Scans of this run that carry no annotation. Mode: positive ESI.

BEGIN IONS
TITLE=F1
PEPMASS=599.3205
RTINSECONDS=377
311.157 100
395.675 37
396.184 23
312.160 16
186.076 13
138.056 13
527.007 10
200.933 9
495.943 9
395.413 9
250.089 9
252.787 9
396.674 9
435.208 9
197.131 9
310.942 8
430.459 8
462.218 8
END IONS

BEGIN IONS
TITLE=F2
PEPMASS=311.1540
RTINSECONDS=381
311.158 100
284.952 11
273.150 7
109.066 7
157.123 6
197.162 6
309.165 6
160.104 6
263.077 6
249.901 6
158.060 6
193.103 6
236.154 6
295.176 6
309.092 6
277.171 5
129.065 5
276.165 5
END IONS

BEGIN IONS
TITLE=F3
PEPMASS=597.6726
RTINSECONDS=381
311.157 100
395.677 61
396.179 30
396.687 22
312.162 18
521.526 13
594.115 13
97.939 12
138.056 12
468.090 12
144.078 11
255.122 11
373.174 11
407.003 11
60.051 10
262.132 10
313.160 10
168.070 10
END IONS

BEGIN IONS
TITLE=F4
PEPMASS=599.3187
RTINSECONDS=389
311.157 100
395.674 25
312.158 18
396.178 9
313.159 5
186.075 4
END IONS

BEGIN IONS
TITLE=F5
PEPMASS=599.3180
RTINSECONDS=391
311.158 100
312.161 16
395.674 12
173.091 5
138.054 4
END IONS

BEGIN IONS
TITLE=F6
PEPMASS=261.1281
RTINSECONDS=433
261.129 100
132.103 13
167.091 9
202.001 9
240.100 8
139.075 8
157.078 8
201.104 7
244.067 7
77.093 7
193.001 7
241.113 7
97.039 7
103.878 7
198.136 7
121.040 7
198.924 7
198.966 7
END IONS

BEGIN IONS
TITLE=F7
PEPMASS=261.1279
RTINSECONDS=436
261.130 100
221.086 15
124.078 15
132.103 11
244.155 11
219.020 11
90.988 10
114.090 10
175.076 10
185.062 10
130.053 9
220.165 9
130.082 9
171.201 9
180.943 9
187.995 9
112.075 9
256.178 9
END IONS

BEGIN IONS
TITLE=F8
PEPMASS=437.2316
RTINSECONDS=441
437.237 100
244.164 13
383.115 10
372.233 9
363.322 9
413.044 9
372.158 9
395.710 9
194.053 8
427.174 8
434.358 8
130.046 8
227.067 8
319.985 8
351.030 8
263.866 8
367.652 8
244.123 8
END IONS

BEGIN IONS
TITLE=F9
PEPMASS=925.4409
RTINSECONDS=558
922.012 100
923.010 23
95.011 12
789.982 11
487.263 9
861.395 9
339.950 9
909.739 8
680.527 8
756.759 8
394.076 7
657.940 7
856.559 7
877.062 7
713.391 7
458.903 7
650.594 7
218.111 6
END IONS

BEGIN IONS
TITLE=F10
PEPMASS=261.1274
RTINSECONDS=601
189.958 100
237.904 89
236.935 88
129.999 69
101.052 63
89.002 61
256.278 61
171.997 58
57.975 57
238.930 57
213.155 55
188.242 53
158.890 51
181.096 51
78.919 50
198.156 50
200.920 49
242.928 49
END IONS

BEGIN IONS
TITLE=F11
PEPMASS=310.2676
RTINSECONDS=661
310.272 100
265.757 12
294.133 11
251.158 10
121.966 10
238.106 10
288.856 9
225.041 9
281.178 8
223.084 8
273.877 8
END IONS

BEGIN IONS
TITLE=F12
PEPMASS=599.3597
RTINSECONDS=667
599.364 100
301.114 52
299.253 47
283.103 14
526.757 8
300.258 8
178.962 7
581.354 6
300.358 6
582.391 6
582.332 6
544.244 5
232.871 5
496.839 5
501.816 5
302.113 5
304.977 5
450.897 5
END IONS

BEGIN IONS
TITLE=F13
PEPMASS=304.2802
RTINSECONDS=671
122.080 100
256.257 76
302.272 76
172.862 60
217.968 58
281.900 58
205.065 57
236.827 57
184.879 54
263.897 54
171.100 51
182.056 51
144.925 49
243.064 49
302.148 49
185.892 47
207.868 46
231.146 45
END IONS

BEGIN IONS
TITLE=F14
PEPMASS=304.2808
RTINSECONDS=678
304.285 100
256.264 9
257.268 6
240.060 5
263.917 4
280.875 4
263.959 4
282.950 4
286.281 4
258.158 3
264.761 3
281.930 3
302.259 3
187.015 3
262.863 3
235.998 3
241.097 3
264.894 3
END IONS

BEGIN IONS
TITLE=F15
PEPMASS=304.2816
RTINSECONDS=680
304.286 100
256.262 7
257.270 3
242.254 2
245.895 2
202.032 2
199.241 2
277.125 1
281.880 1
208.884 1
260.250 1
184.187 1
146.834 1
224.236 1
280.008 1
302.189 1
148.911 1
252.756 1
END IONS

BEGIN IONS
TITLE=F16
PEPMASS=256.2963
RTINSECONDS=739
256.299 100
214.922 12
109.103 9
128.963 8
240.262 8
185.043 7
173.152 7
119.911 7
215.883 7
240.229 7
159.123 6
254.014 6
191.885 6
195.909 6
191.957 5
213.922 5
END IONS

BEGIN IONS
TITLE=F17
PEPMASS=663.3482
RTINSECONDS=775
663.355 100
340.148 5
389.118 5
581.226 4
594.133 4
199.041 4
252.882 4
294.912 4
470.111 4
365.111 4
513.876 4
413.282 4
468.977 4
522.899 4
259.166 4
241.069 4
347.091 4
620.128 4
END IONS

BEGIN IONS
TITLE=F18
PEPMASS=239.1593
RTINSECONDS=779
239.162 100
213.923 12
182.134 8
128.045 7
200.139 7
174.893 6
111.043 6
180.136 6
195.915 6
177.994 6
212.160 6
183.911 5
211.991 5
139.966 5
177.103 5
168.078 5
167.199 5
195.139 5
END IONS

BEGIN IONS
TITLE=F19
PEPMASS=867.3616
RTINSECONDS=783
453.167 100
454.169 28
455.165 15
437.194 4
456.173 4
END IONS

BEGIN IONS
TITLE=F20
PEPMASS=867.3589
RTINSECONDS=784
453.167 100
454.169 37
455.169 14
437.192 6
END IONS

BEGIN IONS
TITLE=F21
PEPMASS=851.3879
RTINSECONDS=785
437.194 100
438.196 24
439.200 10
440.271 7
346.362 5
315.296 4
794.294 4
265.935 4
END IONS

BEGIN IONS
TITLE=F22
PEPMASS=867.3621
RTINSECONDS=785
453.169 100
454.167 34
455.169 20
452.933 10
206.164 8
167.977 8
437.182 8
560.980 7
450.255 7
810.509 7
245.949 7
375.788 7
456.170 7
616.660 7
379.823 6
449.095 6
190.776 6
314.166 6
END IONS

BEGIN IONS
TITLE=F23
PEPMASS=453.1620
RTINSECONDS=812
365.203 100
371.724 87
173.900 81
291.140 81
364.948 78
237.145 70
436.330 67
377.290 65
379.400 64
320.901 62
383.828 62
327.927 60
313.376 59
173.095 57
184.892 57
369.272 57
384.725 57
451.242 44
END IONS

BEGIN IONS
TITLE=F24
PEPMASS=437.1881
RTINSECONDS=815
437.193 100
422.351 9
421.361 8
155.015 8
387.295 8
419.367 7
404.769 7
264.014 7
289.086 6
393.248 6
179.186 6
173.027 6
333.981 6
380.975 6
305.777 6
187.096 6
423.353 5
299.259 5
END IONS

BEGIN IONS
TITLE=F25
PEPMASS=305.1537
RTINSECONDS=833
303.139 100
291.239 76
235.005 73
271.081 73
45.934 64
196.972 64
303.221 63
172.862 59
298.894 59
246.005 57
191.871 56
120.094 54
191.998 53
270.878 53
END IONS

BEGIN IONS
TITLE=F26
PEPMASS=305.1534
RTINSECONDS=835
305.158 100
303.141 20
263.917 9
281.913 5
267.899 4
158.960 4
284.956 4
298.161 4
175.990 4
194.866 4
244.998 4
234.959 4
205.085 4
274.269 4
208.885 4
106.991 4
217.028 3
158.008 3
END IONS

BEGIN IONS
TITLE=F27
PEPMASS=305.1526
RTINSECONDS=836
303.143 100
263.894 21
244.995 20
270.181 20
181.109 18
211.207 18
260.960 18
300.089 17
141.129 17
141.962 17
263.197 17
161.965 16
141.896 16
99.057 15
302.911 14
208.879 14
219.867 14
233.777 14
END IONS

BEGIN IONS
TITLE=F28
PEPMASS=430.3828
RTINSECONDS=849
430.388 100
311.297 53
345.204 9
81.927 9
312.303 9
391.202 9
369.150 8
137.068 8
171.150 7
345.174 7
301.086 7
135.118 7
144.837 7
406.870 7
144.074 7
213.178 7
245.163 7
310.280 6
END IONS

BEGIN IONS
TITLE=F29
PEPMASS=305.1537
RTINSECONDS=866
305.157 100
303.126 8
88.026 7
302.940 7
151.844 7
302.913 7
285.029 6
261.233 6
295.997 6
193.939 5
280.695 5
122.131 5
174.097 5
263.901 5
END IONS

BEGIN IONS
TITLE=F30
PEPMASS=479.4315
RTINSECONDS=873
461.425 100
321.328 77
462.420 64
421.361 62
463.412 45
465.381 32
425.370 31
407.123 29
422.007 29
475.248 29
169.005 28
439.362 28
476.742 28
439.195 26
153.053 25
265.958 25
461.242 25
336.053 24
END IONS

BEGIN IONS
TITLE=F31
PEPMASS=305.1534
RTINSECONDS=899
305.158 100
144.985 8
149.030 7
280.822 7
221.992 6
196.241 6
293.060 6
247.043 6
302.925 6
170.960 5
247.785 5
END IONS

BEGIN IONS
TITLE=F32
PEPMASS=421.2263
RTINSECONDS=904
419.178 100
321.140 50
419.271 46
146.981 45
374.285 38
283.014 35
313.902 35
375.221 35
101.862 34
419.238 33
308.876 32
113.055 30
220.077 29
221.057 28
143.001 27
243.918 27
348.269 27
158.992 27
END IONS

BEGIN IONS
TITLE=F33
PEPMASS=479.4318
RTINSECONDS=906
479.438 100
461.429 38
462.423 19
423.377 12
321.329 11
421.353 11
323.322 7
322.334 6
422.357 6
459.415 6
225.134 6
291.225 6
477.412 6
420.352 5
320.060 5
285.981 5
159.120 5
270.295 5
END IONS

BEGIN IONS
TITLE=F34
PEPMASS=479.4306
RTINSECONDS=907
321.324 100
461.425 72
422.357 59
421.362 57
462.429 52
476.794 32
463.436 28
329.240 28
319.348 27
423.368 27
336.718 23
345.951 22
406.365 22
288.755 22
462.184 22
151.068 21
405.375 20
427.023 20
END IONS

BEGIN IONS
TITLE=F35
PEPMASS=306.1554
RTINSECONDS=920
306.159 100
149.024 64
221.860 35
131.047 32
261.227 30
304.112 29
159.138 28
218.868 28
212.240 27
156.077 26
241.824 26
219.009 25
267.746 25
138.039 25
166.053 22
END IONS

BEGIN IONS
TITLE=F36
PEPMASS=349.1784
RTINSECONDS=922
349.182 100
207.036 11
238.106 8
171.068 7
292.109 6
283.874 6
301.984 6
200.189 6
235.957 6
318.747 6
292.735 6
150.977 5
49.054 5
184.857 4
251.160 4
249.089 4
309.113 4
330.067 4
END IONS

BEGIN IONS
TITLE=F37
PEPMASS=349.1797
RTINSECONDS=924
349.184 100
207.019 14
119.012 9
256.093 9
91.056 9
347.243 8
105.972 8
313.224 7
329.261 7
335.284 6
281.899 6
311.230 6
235.081 6
283.054 6
END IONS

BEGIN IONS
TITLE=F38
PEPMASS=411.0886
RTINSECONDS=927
411.093 100
371.171 6
286.894 4
182.838 4
287.120 4
226.983 4
101.054 4
367.122 4
409.178 4
211.054 4
155.017 3
255.224 3
379.927 3
409.134 3
158.123 3
367.189 3
239.241 3
248.785 3
END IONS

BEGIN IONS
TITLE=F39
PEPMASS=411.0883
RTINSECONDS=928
411.094 100
409.182 5
249.234 5
295.846 5
409.283 4
353.137 4
394.326 4
320.078 4
363.266 4
281.906 4
366.822 4
114.974 4
330.329 4
335.037 4
201.818 3
277.056 3
372.089 3
357.745 3
END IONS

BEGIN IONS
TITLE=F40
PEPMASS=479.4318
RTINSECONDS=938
479.437 100
462.428 31
461.426 25
421.356 21
321.324 17
423.373 9
477.425 8
293.127 8
447.783 7
322.331 7
348.993 7
182.061 6
355.159 6
155.034 6
238.035 6
309.298 6
161.122 6
331.272 6
END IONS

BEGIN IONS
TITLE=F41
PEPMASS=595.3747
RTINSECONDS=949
595.383 100
469.230 4
469.257 4
509.268 4
593.290 3
131.088 3
315.154 3
510.282 3
153.053 3
226.947 3
303.186 3
238.100 3
332.190 3
562.192 3
456.838 3
524.867 3
210.193 3
243.123 3
END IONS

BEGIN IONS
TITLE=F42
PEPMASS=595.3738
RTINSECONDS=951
595.381 100
188.074 6
340.916 6
332.182 6
430.896 6
593.399 6
414.245 5
434.863 5
456.824 5
298.305 5
552.605 5
171.058 5
456.854 5
593.492 5
200.101 5
407.761 5
592.512 5
523.344 4
END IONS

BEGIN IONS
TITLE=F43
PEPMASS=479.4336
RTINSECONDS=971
479.439 100
461.427 30
462.426 19
423.371 13
463.430 11
226.147 10
225.142 9
422.365 8
424.383 8
421.355 8
126.109 7
417.095 6
457.902 6
455.248 6
244.229 6
312.007 6
477.340 6
446.332 5
END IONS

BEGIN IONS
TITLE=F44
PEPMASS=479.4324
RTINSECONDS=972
479.438 100
461.425 19
321.324 14
423.381 10
225.141 10
421.352 9
463.426 9
343.210 7
444.311 7
308.910 6
231.921 5
292.838 5
441.283 5
103.054 5
354.327 5
459.419 5
476.851 5
408.872 5
END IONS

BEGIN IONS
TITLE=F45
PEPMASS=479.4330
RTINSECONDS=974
479.438 100
461.423 56
462.436 48
225.141 21
422.366 14
463.437 13
460.136 9
137.058 9
168.073 9
140.975 9
226.145 9
308.882 9
365.769 9
409.125 9
477.133 9
321.330 8
406.215 8
421.352 8
END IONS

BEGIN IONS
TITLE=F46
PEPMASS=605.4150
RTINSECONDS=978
605.420 100
237.962 11
571.327 9
226.950 9
401.943 9
157.975 8
587.539 8
599.823 8
521.030 8
174.033 7
503.074 7
534.298 7
217.105 7
257.247 7
264.936 7
550.358 7
173.082 7
383.169 7
END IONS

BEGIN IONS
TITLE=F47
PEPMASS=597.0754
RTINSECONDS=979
226.953 100
563.377 97
190.056 87
550.475 70
490.257 69
418.942 67
559.110 64
133.089 63
156.879 63
404.269 63
576.100 63
375.811 61
283.261 60
593.382 60
340.219 58
580.474 58
239.142 57
356.128 55
END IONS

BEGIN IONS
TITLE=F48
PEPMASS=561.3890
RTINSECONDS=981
561.396 100
440.970 8
355.238 8
504.155 8
558.277 7
547.383 7
308.889 7
468.025 7
147.010 7
482.771 7
352.351 6
218.079 6
216.103 6
349.168 6
445.878 6
504.907 6
357.146 6
455.358 6
END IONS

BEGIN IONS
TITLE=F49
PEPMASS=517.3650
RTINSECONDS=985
517.370 100
506.244 8
329.034 7
475.343 7
264.936 7
171.063 7
435.134 7
515.304 7
458.255 7
478.651 7
219.112 6
455.303 6
488.943 6
226.956 6
168.173 5
173.076 5
498.256 5
309.334 5
END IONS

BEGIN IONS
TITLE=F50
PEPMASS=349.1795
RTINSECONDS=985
349.181 100
258.724 8
309.197 7
347.178 7
304.980 6
109.905 6
179.151 6
234.027 6
309.299 6
347.218 6
322.671 5
END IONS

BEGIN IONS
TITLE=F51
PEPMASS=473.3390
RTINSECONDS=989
473.345 100
291.141 10
324.803 9
413.323 9
133.085 9
179.103 7
471.244 7
END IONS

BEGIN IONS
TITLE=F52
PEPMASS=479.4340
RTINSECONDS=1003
479.439 100
461.430 41
421.355 22
477.316 16
424.375 14
321.327 13
173.081 13
155.099 11
100.110 11
476.823 11
475.816 11
363.318 10
125.113 10
415.311 8
466.708 8
139.067 8
226.156 8
443.393 8
END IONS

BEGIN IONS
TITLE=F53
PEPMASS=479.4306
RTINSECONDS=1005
479.432 100
477.318 31
462.431 17
423.386 15
477.429 14
477.367 13
329.276 13
461.426 11
125.110 10
444.269 10
476.309 10
476.809 10
350.311 10
376.096 10
473.384 10
464.424 10
156.074 9
305.307 9
END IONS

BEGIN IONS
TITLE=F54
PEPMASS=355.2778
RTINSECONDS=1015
355.283 100
353.183 12
226.957 11
216.923 11
136.008 9
330.313 8
341.225 8
119.088 8
150.096 7
226.141 7
297.261 7
257.224 7
199.061 7
352.205 7
352.776 5
END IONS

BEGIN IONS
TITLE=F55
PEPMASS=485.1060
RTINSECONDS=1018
485.112 100
123.125 8
467.754 7
321.328 7
371.218 6
334.931 6
482.447 6
226.956 6
173.076 5
314.910 5
349.227 5
311.251 5
350.411 5
356.262 5
423.455 5
483.436 5
357.398 5
332.937 5
END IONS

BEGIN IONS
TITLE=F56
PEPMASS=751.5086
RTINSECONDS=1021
751.517 100
183.094 11
321.853 8
747.100 8
184.886 8
184.073 8
366.359 8
702.972 8
365.883 8
567.432 8
444.289 7
265.957 7
418.896 7
430.921 7
459.248 7
469.265 7
525.222 7
607.524 7
END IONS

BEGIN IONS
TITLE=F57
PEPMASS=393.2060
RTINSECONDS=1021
393.208 100
149.022 11
386.922 8
166.153 7
331.044 7
151.053 6
END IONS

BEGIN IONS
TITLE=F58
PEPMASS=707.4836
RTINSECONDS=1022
707.486 100
563.508 26
564.505 10
99.082 9
551.216 8
503.846 7
571.816 7
431.908 7
598.272 7
641.421 6
423.102 6
430.904 6
640.206 6
129.984 6
705.469 6
250.971 6
626.911 6
432.922 6
END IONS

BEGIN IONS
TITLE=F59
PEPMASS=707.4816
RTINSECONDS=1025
707.486 100
563.495 13
226.946 11
705.490 7
564.504 7
504.230 6
681.242 5
395.131 5
419.262 5
565.511 5
643.393 5
158.969 5
270.986 5
293.198 5
288.696 4
687.229 4
107.087 4
497.300 4
END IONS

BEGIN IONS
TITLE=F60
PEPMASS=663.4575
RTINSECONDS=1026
663.463 100
374.306 6
600.889 5
362.945 5
603.223 5
659.521 5
129.984 5
643.464 5
427.140 5
349.078 5
495.273 5
588.237 5
198.948 5
343.264 5
469.903 5
570.564 5
606.425 5
456.321 4
END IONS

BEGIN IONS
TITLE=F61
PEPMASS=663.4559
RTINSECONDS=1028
663.465 100
661.479 4
648.813 3
327.220 3
372.169 3
504.888 3
383.001 3
600.973 3
315.949 3
226.951 3
488.199 2
550.273 2
656.353 2
122.935 2
375.305 2
388.855 2
575.607 2
589.383 2
END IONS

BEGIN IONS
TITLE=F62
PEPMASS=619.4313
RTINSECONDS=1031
619.440 100
313.069 4
576.963 4
617.399 4
617.118 4
588.460 3
617.474 3
551.978 3
399.317 3
537.781 3
552.741 3
407.861 3
527.240 3
599.182 3
177.127 3
409.165 3
566.143 3
226.950 3
END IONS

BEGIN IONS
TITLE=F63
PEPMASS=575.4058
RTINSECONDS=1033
575.413 100
416.257 6
573.399 6
304.216 4
217.034 4
573.541 4
373.245 4
515.724 4
155.012 4
439.758 4
571.588 4
173.076 4
301.224 4
352.116 4
217.098 3
463.896 3
529.817 3
323.190 3
END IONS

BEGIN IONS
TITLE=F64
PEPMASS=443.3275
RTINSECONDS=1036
443.332 100
441.298 14
263.067 13
115.038 10
372.150 9
247.023 9
199.115 8
341.000 8
378.291 8
173.084 8
306.902 8
373.149 8
418.652 7
265.185 7
440.363 7
END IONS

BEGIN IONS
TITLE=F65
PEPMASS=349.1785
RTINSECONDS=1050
105.984 100
130.069 92
272.210 66
347.199 63
216.079 62
347.262 60
331.247 55
239.231 54
247.133 54
261.108 54
END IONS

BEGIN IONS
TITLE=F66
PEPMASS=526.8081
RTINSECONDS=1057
525.276 100
489.313 45
453.275 43
460.311 42
457.327 42
388.851 41
463.260 41
427.265 39
491.437 39
509.415 38
485.183 37
120.986 36
163.145 36
523.585 36
225.041 35
226.954 35
250.052 35
338.151 34
END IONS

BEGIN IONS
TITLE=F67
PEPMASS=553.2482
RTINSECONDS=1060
550.624 100
419.178 89
186.131 76
549.303 74
548.799 73
550.340 73
349.305 66
273.179 62
530.880 62
177.115 59
129.989 57
282.876 54
551.477 54
219.893 53
327.203 51
551.231 51
551.341 51
286.308 50
END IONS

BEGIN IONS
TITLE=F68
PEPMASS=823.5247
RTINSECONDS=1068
823.533 100
757.730 11
642.435 10
557.059 10
821.731 10
184.078 10
244.926 9
209.080 9
362.903 9
217.087 9
523.473 8
329.239 8
820.350 8
300.968 8
603.312 8
678.892 8
301.196 7
755.731 7
END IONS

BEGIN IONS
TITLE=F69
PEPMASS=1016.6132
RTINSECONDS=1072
1016.626 100
226.944 3
1013.667 3
808.595 3
937.333 2
942.617 2
145.957 2
329.854 2
960.181 2
701.455 2
907.502 2
1001.789 2
365.237 2
518.304 2
970.663 2
944.641 2
947.457 2
974.859 2
END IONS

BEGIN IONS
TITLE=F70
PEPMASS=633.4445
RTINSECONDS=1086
633.449 100
226.949 24
362.919 16
430.918 16
631.115 15
476.859 11
173.071 10
158.962 10
363.929 10
493.677 10
608.271 9
566.878 8
455.341 8
463.194 8
227.949 8
384.936 7
589.369 7
631.582 7
END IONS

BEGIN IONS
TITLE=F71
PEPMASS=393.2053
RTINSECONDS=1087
393.208 100
328.186 7
258.087 7
329.778 6
391.271 6
390.297 6
391.174 6
391.328 6
245.069 6
391.233 5
END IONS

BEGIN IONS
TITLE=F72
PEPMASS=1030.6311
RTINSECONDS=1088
1030.635 100
877.824 12
579.851 10
550.732 10
369.299 10
693.403 10
265.977 9
508.378 9
499.914 9
906.747 9
294.946 9
351.146 9
371.156 9
305.826 9
843.897 9
928.335 9
341.093 9
226.955 8
END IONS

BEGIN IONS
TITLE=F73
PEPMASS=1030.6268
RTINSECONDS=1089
1030.640 100
815.832 8
226.946 7
617.326 6
671.342 6
612.889 6
969.118 5
329.225 5
430.917 5
786.455 5
917.548 5
362.920 5
553.823 5
674.802 5
693.400 5
1005.016 5
694.403 5
703.469 5
END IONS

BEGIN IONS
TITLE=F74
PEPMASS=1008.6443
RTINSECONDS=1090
1008.654 100
226.952 26
455.317 18
328.183 16
437.293 16
338.227 15
555.374 15
554.373 14
185.162 14
441.329 14
469.322 14
356.246 13
381.264 12
135.117 12
249.947 11
679.411 11
229.120 11
265.959 11
END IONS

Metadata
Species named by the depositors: Microbial and fungal isolates from lichen
Mass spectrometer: maXis
Preparation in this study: Agar plugs extracted with 4:1 ethyl acetate-methanol plus 0.1% TFA, sonicated, dried, resuspended in acetonitrile; UHPLC Kinetex C18 with water/acetonitrile formic acid gradient, maXis Q-TOF, ESI positive, data-dependent MS/MS.
Material: agar culture extract
Project: Lichen isolates
